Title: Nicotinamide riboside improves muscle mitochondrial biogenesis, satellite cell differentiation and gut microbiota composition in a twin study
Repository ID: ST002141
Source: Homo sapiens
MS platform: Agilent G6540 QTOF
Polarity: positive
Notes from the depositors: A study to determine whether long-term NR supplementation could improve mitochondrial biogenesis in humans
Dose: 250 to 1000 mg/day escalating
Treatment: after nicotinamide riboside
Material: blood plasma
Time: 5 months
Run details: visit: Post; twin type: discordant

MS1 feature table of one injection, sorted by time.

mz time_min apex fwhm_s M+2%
352.322 4.18 3.8e2 9 -
175.072 4.19 9.6e2 4 -
396.356 4.19 4.5e2 8 -
199.129 4.20 5.8e2 9 -
174.123 4.20 5.6e2 17 -
557.444 4.20 5.4e2 35 -
724.504 4.20 4.6e2 4 -
585.475 4.20 4.4e2 7 -
234.221 4.20 3.8e2 5 -
129.102 4.21 1.2e3 18 -
239.149 4.21 1.1e3 61 -
243.288 4.21 8.9e2 7 -
62.060 4.21 6.7e2 4 -
316.322 4.21 5.9e2 34 -
109.076 4.21 4.7e2 34 -
392.291 4.21 4.3e2 8 -
710.205 4.21 4.3e2 9 -
238.190 4.21 4.2e2 3 -
133.077 4.21 4.0e2 5 -
156.114 4.22 5.6e2 8 -
680.514 4.22 4.9e2 13 -
199.181 4.22 4.8e2 9 -
223.217 4.22 4.4e2 33 -
251.183 4.22 4.0e2 4 -
84.081 4.23 2.0e3 4 -
391.342 4.23 6.9e2 19 -
170.130 4.23 6.5e2 12 -
141.102 4.23 5.1e2 12 -
128.080 4.23 4.8e2 5 -
258.109 4.24 1.5e3 4 -
126.065 4.24 7.2e2 5 -
440.384 4.24 6.2e2 16 -
601.470 4.24 5.3e2 27 -
378.328 4.24 5.2e2 3 -
289.292 4.24 4.7e2 10 -
266.104 4.24 4.3e2 10 -
226.026 4.24 4.2e2 3 -
208.169 4.24 3.8e2 5 -
149.060 4.25 1.7e3 4 -
103.054 4.25 1.0e3 3 -
246.108 4.25 9.4e2 4 -
276.195 4.25 8.4e2 9 -
828.530 4.25 7.0e2 4 -
211.143 4.25 6.8e2 10 -
210.050 4.25 5.6e2 4 -
223.153 4.25 5.4e2 19 -
145.985 4.25 4.2e2 7 -
131.049 4.26 1.7e3 5 -
111.091 4.26 4.9e2 24 -
214.180 4.26 3.9e2 5 -
251.151 4.26 3.8e2 6 -
312.229 4.27 1.0e3 4 -
359.127 4.27 5.6e2 6 -
529.221 4.27 4.8e2 4 -
175.108 4.28 2.3e3 16 -
168.122 4.28 1.0e3 30 -
210.161 4.28 7.8e2 6 -
266.223 4.28 7.4e2 5 -
227.174 4.29 1.1e3 34 -
114.064 4.29 8.3e2 6 -
280.239 4.29 5.7e2 9 -
408.332 4.29 4.9e2 4 -
309.298 4.29 4.4e2 9 -
244.191 4.30 1.1e3 15 -
308.117 4.30 4.5e2 5 -
337.143 4.31 1.7e3 10 -
428.337 4.31 1.0e3 13 -
187.115 4.31 7.4e2 6 -
394.166 4.31 5.3e2 10 -
237.172 4.31 4.6e2 6 -
139.050 4.31 4.2e2 20 -
339.345 4.32 1.1e3 27 -
537.535 4.32 1.0e3 21 -
483.409 4.32 9.2e2 26 -
794.548 4.32 8.2e2 5 -
322.283 4.32 7.9e2 10 -
495.234 4.32 7.0e2 2 -
565.566 4.32 6.2e2 27 -
251.186 4.32 5.5e2 6 -
224.125 4.33 6.9e2 5 -
257.223 4.33 5.1e2 12 -
131.162 4.33 4.6e2 26 -
224.175 4.33 4.2e2 13 -
202.119 4.34 1.9e3 5 -
162.127 4.34 6.4e2 4 -
469.436 4.34 5.6e2 5 -
256.177 4.34 4.9e2 10 -
402.098 4.34 4.7e2 13 -
354.339 4.34 4.4e2 10 -
59.072 4.34 3.8e2 3 -
336.318 4.35 8.1e2 11 -
408.180 4.35 7.8e2 6 -
172.098 4.35 7.4e2 8 -
430.162 4.35 4.0e2 5 -
144.080 4.36 2.3e3 4 -
409.187 4.36 2.1e3 3 -
249.062 4.36 1.8e3 3 -
130.064 4.36 1.7e3 4 -
170.060 4.36 1.4e3 4 -
117.058 4.36 1.3e3 4 -
249.135 4.36 1.2e3 4 -
115.055 4.36 1.1e3 4 -
212.144 4.36 9.5e2 24 -
475.134 4.36 6.4e2 2 -
157.076 4.36 6.4e2 2 -
226.180 4.36 5.7e2 11 -
446.134 4.36 5.4e2 5 -
325.201 4.36 4.4e2 22 -
688.518 4.36 4.3e2 10 -
378.328 4.36 4.2e2 7 -
145.079 4.36 3.9e2 3 -
118.065 4.37 1.9e3 4 -
227.080 4.37 1.3e3 4 -
375.099 4.37 1.3e3 5 -
142.065 4.37 1.1e3 4 -
196.023 4.37 8.6e2 6 -
59.060 4.37 8.6e2 4 -
136.076 4.37 6.7e2 4 -
199.130 4.37 6.4e2 4 -
867.542 4.37 5.4e2 4 -
430.158 4.37 5.3e2 9 -
680.516 4.37 4.0e2 10 -
432.121 4.38 6.6e2 5 -
94.065 4.38 6.3e2 3 -
265.036 4.38 5.6e2 4 -
285.296 4.38 5.5e2 6 -
428.340 4.38 5.5e2 8 -
202.180 4.38 4.9e2 6 -
122.095 4.38 4.6e2 4 -
464.282 4.39 1.5e3 3 -
115.087 4.39 1.2e3 5 -
704.390 4.39 8.5e2 2 -
272.232 4.39 5.5e2 16 -
276.196 4.40 7.2e2 20 -
72.080 4.40 5.0e2 7 -
391.285 4.41 1.4e3 31 -
213.142 4.41 5.2e2 6 -
472.372 4.41 3.8e2 15 -
211.144 4.42 4.5e2 9 -
312.328 4.43 8.1e2 4 -
171.150 4.43 6.0e2 4 -
410.349 4.43 4.5e2 6 -
312.162 4.43 4.5e2 4 -
197.128 4.43 4.2e2 7 -
103.955 4.44 2.1e3 46 -
105.954 4.44 9.0e2 21 -
188.140 4.45 6.4e2 4 -
381.340 4.46 4.9e2 29 -
312.324 4.47 6.0e2 9 -
203.061 4.47 4.8e2 5 -
155.117 4.47 4.5e2 16 -
209.137 4.47 4.4e2 12 -
300.205 4.47 3.8e2 8 -
266.221 4.48 5.9e2 3 -
435.321 4.48 5.1e2 8 -
149.023 4.48 4.7e2 6 -
386.263 4.48 3.8e2 4 -
90.935 4.49 5.2e2 12 -
363.313 4.49 4.8e2 7 -
111.091 4.49 4.1e2 10 -
263.140 4.50 1.0e3 2 -
382.379 4.50 8.4e2 11 -
336.312 4.50 7.4e2 9 -
157.134 4.50 6.3e2 19 -
102.091 4.50 6.0e2 2 -
440.382 4.50 5.7e2 9 -
197.127 4.50 4.7e2 6 -
181.171 4.50 4.5e2 7 -
439.385 4.51 7.5e2 6 -
122.054 4.51 6.1e2 18 -
251.156 4.51 5.9e2 8 -
114.056 4.52 1.2e3 16 -
257.224 4.53 5.7e2 6 -
162.113 4.53 5.0e2 4 -
392.293 4.53 4.6e2 6 -
363.307 4.53 4.6e2 12 -
160.038 4.54 8.4e2 4 -
336.315 4.54 7.3e2 3 -
295.209 4.54 4.7e2 7 -
229.197 4.54 4.2e2 10 -
375.099 4.54 4.2e2 4 -
359.124 4.55 8.2e2 29 -
795.551 4.55 5.9e2 2 -
141.102 4.55 5.2e2 9 -
364.143 4.55 4.5e2 6 -
170.129 4.55 4.4e2 9 -
114.091 4.55 4.2e2 5 -
158.067 4.56 1.7e3 11 -
644.400 4.56 1.2e3 2 -
794.548 4.56 6.0e2 7 -
659.516 4.56 5.8e2 3 -
208.134 4.56 5.7e2 18 -
224.176 4.57 4.0e2 7 -
241.156 4.58 8.3e2 10 -
266.222 4.58 8.1e2 10 -
115.086 4.58 6.4e2 7 -
308.291 4.58 5.9e2 4 -
428.383 4.58 5.8e2 23 -
333.300 4.58 5.0e2 12 -
196.024 4.58 4.6e2 9 -
